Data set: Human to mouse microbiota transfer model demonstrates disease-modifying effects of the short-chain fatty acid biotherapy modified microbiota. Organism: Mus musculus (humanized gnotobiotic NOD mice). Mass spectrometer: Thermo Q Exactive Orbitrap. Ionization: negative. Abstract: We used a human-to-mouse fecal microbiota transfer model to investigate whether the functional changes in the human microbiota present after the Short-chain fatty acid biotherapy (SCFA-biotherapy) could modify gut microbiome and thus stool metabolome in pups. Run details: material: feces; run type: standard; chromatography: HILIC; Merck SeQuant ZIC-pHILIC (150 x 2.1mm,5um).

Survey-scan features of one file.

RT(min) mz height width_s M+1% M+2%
3.88 155.1076 4.0e5 17 - -
3.88 564.2609 2.4e5 17 - -
3.91 226.1810 4.0e5 18 - -
3.91 375.2256 2.3e5 9 - -
3.93 163.1127 6.3e5 26 18 -
3.93 375.2496 2.5e5 24 - -
3.96 149.0970 2.9e5 26 - -
3.99 201.1131 3.1e5 13 - -
3.99 446.2908 2.9e5 21 - -
4.00 166.0394 9.6e5 17 - -
4.02 167.0377 8.3e5 15 - -
4.02 148.9524 2.5e5 9 - -
4.04 165.0407 1.2e7 17 - -
4.05 106.0409 1.8e6 4 - -
4.05 94.9805 1.5e6 17 - -
4.05 149.0093 1.1e6 15 - -
4.05 109.0406 2.7e5 4 - -
4.11 94.9805 1.5e6 11 - -
4.14 487.3054 1.5e6 62 - -
4.14 141.0920 3.2e5 16 - -
4.17 212.0718 2.7e5 18 - -
4.19 177.0664 3.9e5 10 - -
4.19 391.2418 2.8e5 8 - -
4.19 431.2771 2.6e5 24 - -
4.20 177.0608 3.1e5 5 - -
4.22 143.0500 1.4e6 13 14 -
4.22 470.2883 1.4e6 24 31 -
4.22 253.0946 4.7e5 5 - -
4.22 169.1232 3.4e5 40 - -
4.22 897.6179 3.3e5 16 75 -
4.22 154.0872 2.3e5 11 - -
4.23 177.0919 8.5e7 13 12 1
4.23 391.2849 7.3e7 22 27 5
4.23 187.0399 1.8e7 13 12 -
4.23 242.1760 1.3e6 13 15 -
4.23 413.2669 1.0e6 27 - -
4.23 247.0821 5.0e5 14 - -
4.23 497.2497 4.4e5 27 - -
4.23 159.0815 3.7e5 6 - -
4.23 554.2711 2.8e5 23 - -
